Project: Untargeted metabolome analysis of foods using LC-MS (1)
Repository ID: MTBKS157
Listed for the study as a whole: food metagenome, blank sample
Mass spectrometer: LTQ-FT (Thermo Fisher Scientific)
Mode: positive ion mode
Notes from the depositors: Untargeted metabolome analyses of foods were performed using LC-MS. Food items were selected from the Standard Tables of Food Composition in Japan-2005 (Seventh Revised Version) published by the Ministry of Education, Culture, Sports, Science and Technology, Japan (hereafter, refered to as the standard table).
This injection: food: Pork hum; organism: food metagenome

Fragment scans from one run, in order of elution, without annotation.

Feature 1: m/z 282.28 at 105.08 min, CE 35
strong (>30%): 265.26 247.30
medium (5-30%): 236.04 240.77 151.08 167.06 193.05
weak (<5%): 212.28 163.05 170.06 198.06 165.11 149.11 199.90

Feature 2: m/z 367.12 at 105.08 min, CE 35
strong (>30%): 205.00
weak (<5%): 358.73

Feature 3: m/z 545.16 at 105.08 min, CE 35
strong (>30%): 373.19
medium (5-30%): 371.91 292.17
weak (<5%): 211.26

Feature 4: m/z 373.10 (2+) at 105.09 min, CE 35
strong (>30%): 292.09
medium (5-30%): 211.13 583.23 421.14 292.70

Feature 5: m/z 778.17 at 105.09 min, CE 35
strong (>30%): 742.37
medium (5-30%): 585.52 757.98 620.18 661.04 615.89
weak (<5%): 614.97 597.79 572.16

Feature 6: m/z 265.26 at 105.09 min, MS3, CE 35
strong (>30%): 247.34
medium (5-30%): 149.05 163.05 109.17 124.88
weak (<5%): 137.31 151.27 135.20 219.31 221.39 121.36

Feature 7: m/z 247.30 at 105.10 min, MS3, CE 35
strong (>30%): 149.12 191.08 177.02 135.10 163.03
medium (5-30%): 201.73 80.81 204.97 95.17 120.92 93.00 106.91
weak (<5%): 178.86

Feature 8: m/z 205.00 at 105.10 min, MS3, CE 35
strong (>30%): 134.87

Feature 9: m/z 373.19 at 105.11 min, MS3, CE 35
strong (>30%): 292.22
medium (5-30%): 291.55 211.21

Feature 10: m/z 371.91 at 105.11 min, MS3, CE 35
strong (>30%): 291.19 290.45 164.64

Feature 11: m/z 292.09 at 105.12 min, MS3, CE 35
strong (>30%): 211.07

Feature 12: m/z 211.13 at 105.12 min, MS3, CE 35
strong (>30%): 202.07
medium (5-30%): 193.13 171.04 150.05 184.45 165.12
weak (<5%): 156.13

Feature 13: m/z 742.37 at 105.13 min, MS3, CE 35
strong (>30%): 580.20
medium (5-30%): 398.24 322.30 453.97

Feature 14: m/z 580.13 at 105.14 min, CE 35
strong (>30%): 418.06
medium (5-30%): 398.06 254.06

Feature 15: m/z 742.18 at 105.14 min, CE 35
strong (>30%): 580.14 418.08
medium (5-30%): 398.05 559.99
weak (<5%): 320.16

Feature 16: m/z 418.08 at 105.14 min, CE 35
strong (>30%): 253.94 322.12 292.01
medium (5-30%): 279.95 235.92 199.82
weak (<5%): 303.92 296.06

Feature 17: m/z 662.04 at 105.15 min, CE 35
strong (>30%): 508.00 530.15 525.97 554.04 445.82 403.98 505.78
medium (5-30%): 603.11 595.70 599.54 625.73 465.66 463.97 458.31

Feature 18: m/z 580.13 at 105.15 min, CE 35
strong (>30%): 418.13 419.14
medium (5-30%): 398.11 399.14
weak (<5%): 253.94

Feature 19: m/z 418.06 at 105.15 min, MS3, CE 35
strong (>30%): 254.04 322.17 291.92
medium (5-30%): 235.93 279.96 304.08 199.91 296.13

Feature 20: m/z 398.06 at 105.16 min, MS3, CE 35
strong (>30%): 296.13 380.13 293.93
medium (5-30%): 271.97 276.12 338.19 254.13 294.99 301.95 368.17 307.92 289.90 320.05 350.31

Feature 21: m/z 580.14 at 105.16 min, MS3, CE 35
strong (>30%): 418.22
medium (5-30%): 398.16 291.95 322.02 457.94
weak (<5%): 538.91 551.55 253.95 533.30 295.95

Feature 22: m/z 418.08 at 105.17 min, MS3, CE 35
strong (>30%): 253.85 322.21 279.98
medium (5-30%): 174.13 292.07 235.88 389.39 170.05

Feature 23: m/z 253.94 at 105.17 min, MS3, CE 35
strong (>30%): 235.95
medium (5-30%): 199.96 254.05

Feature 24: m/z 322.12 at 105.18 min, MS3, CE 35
strong (>30%): 235.97 200.01 157.86 173.83 169.91 225.90 254.08 175.84
medium (5-30%): 304.17 262.07 212.74 139.94 200.73 232.07

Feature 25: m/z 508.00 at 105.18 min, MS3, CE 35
strong (>30%): 447.93 388.00
medium (5-30%): 312.28

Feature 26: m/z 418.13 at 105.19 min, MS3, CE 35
strong (>30%): 254.04 279.73
medium (5-30%): 291.98 321.97 304.02 199.91 235.92
weak (<5%): 195.74 402.47

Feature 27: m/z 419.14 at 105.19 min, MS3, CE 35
strong (>30%): 254.00 323.16 254.95 292.82
medium (5-30%): 297.02 236.91 304.99 131.48 200.85
weak (<5%): 188.60 327.38

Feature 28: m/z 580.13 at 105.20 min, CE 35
strong (>30%): 418.20
medium (5-30%): 398.15 254.01
weak (<5%): 296.00 322.01

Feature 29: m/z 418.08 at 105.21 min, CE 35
strong (>30%): 254.04 291.90 322.12
medium (5-30%): 235.83 280.01 199.85 303.98
weak (<5%): 296.24

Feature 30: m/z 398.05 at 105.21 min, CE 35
strong (>30%): 302.01 296.05 272.00 338.08
medium (5-30%): 380.02 289.92 317.02 233.89 319.90 309.14 368.13 307.93 310.22 253.88

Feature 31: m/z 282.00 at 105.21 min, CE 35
strong (>30%): 199.85 173.98 235.85
medium (5-30%): 217.83 240.85 169.92 187.75 261.55 247.25 200.89
weak (<5%): 205.90 263.00 125.01 191.42

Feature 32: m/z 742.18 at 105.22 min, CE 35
strong (>30%): 580.10 418.11
medium (5-30%): 398.01 560.09 457.93 652.65 723.64 296.24
weak (<5%): 719.52 368.02 571.47

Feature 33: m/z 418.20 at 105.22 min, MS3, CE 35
strong (>30%): 254.03 322.01 292.01
medium (5-30%): 279.94 235.85 304.02
weak (<5%): 199.68 296.11

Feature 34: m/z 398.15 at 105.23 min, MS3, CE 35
strong (>30%): 296.12 302.00 337.93
medium (5-30%): 234.00 271.96 289.85 294.14 259.86 305.99 380.09 307.97 350.11 200.00 362.39

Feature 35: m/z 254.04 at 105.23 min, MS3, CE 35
strong (>30%): 235.83
medium (5-30%): 199.92 254.06

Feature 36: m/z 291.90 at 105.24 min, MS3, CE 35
strong (>30%): 235.85 187.83 199.28 200.01 174.00 231.73
medium (5-30%): 184.82 261.88 141.72 169.73
weak (<5%): 217.92 243.98 192.02

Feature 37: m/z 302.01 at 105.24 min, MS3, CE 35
strong (>30%): 233.91 215.97 181.80
medium (5-30%): 236.12 200.02 169.85 214.04 266.10 283.97 185.99 209.98 157.95 252.00 160.24

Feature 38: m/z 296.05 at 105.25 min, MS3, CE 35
strong (>30%): 199.97 277.99 169.98 173.95 187.71
medium (5-30%): 236.05 248.04 218.00 217.31 157.92 182.19 233.93 199.01 205.64

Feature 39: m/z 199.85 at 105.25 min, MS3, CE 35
strong (>30%): 181.89
medium (5-30%): 131.94 153.88
weak (<5%): 199.70 155.67 80.82

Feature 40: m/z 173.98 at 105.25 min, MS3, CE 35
strong (>30%): 144.78 155.75 127.87
medium (5-30%): 127.07 145.83

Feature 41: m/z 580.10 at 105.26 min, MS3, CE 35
strong (>30%): 418.10
medium (5-30%): 398.04 380.32

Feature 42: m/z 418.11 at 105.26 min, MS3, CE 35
strong (>30%): 235.83 139.00 321.89 254.05
medium (5-30%): 292.03

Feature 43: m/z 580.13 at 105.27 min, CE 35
strong (>30%): 418.12
medium (5-30%): 397.98 254.05
weak (<5%): 379.90

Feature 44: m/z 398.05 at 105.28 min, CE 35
strong (>30%): 302.06 296.00 338.02
medium (5-30%): 271.95 234.03 380.09 356.08 319.93 289.85 368.12 253.96 259.93 317.10 309.18

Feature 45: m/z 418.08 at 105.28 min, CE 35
strong (>30%): 253.98 322.15
medium (5-30%): 291.96 235.87 279.98 394.71 376.80 173.92
weak (<5%): 303.98 296.09 217.84 374.64

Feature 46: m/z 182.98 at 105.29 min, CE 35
strong (>30%): 141.83
medium (5-30%): 165.01 146.94

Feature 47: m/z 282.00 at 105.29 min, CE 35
strong (>30%): 199.92 235.92 173.95
medium (5-30%): 240.87 217.83 187.75 169.98 265.30 263.92
weak (<5%): 261.06 219.72 270.41

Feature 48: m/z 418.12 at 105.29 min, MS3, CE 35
strong (>30%): 253.99 322.04 292.04
medium (5-30%): 279.99 235.78 199.85
weak (<5%): 334.37 296.17 303.96

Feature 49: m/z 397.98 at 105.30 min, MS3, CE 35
strong (>30%): 338.04 309.30 296.08 301.79 306.26 230.00
medium (5-30%): 368.35 174.28

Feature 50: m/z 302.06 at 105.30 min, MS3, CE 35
strong (>30%): 233.90 170.01 236.12 200.09
medium (5-30%): 283.68 215.95 229.90 223.46 143.86 140.02 196.27
weak (<5%): 224.09 153.55 186.04

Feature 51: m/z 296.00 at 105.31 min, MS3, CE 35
strong (>30%): 278.16 199.83 237.07
medium (5-30%): 235.81 174.03 169.90 183.89 187.51 188.23 212.16 218.04 181.96 221.19
weak (<5%): 197.92

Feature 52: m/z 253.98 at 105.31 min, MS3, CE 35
strong (>30%): 235.87
medium (5-30%): 174.12 199.92
weak (<5%): 254.05

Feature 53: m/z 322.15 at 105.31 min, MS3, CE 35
strong (>30%): 174.02 254.02 225.96 235.94 205.93 157.98 175.76 200.06
medium (5-30%): 261.85 195.93 165.08 203.83 199.38 304.30

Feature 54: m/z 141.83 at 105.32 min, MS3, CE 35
strong (>30%): 97.87
medium (5-30%): 113.85

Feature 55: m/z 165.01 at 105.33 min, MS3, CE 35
strong (>30%): 146.85 129.08
medium (5-30%): 143.45
weak (<5%): 119.01

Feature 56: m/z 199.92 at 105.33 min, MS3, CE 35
strong (>30%): 181.87
medium (5-30%): 153.80
weak (<5%): 148.33

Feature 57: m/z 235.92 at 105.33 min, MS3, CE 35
strong (>30%): 90.79 188.01

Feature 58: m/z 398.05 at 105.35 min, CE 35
strong (>30%): 296.03 302.09 338.08
medium (5-30%): 380.17 271.99 320.06 234.08 251.99 259.87 356.51 290.06 357.29 294.08 309.03

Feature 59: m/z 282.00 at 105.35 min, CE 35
strong (>30%): 199.93 235.87 173.88 217.77
medium (5-30%): 272.94 265.10 266.24 169.88 187.69 263.88 240.98
weak (<5%): 261.48 216.70 282.11

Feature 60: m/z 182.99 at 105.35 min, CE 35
strong (>30%): 141.85
medium (5-30%): 164.95
weak (<5%): 147.04
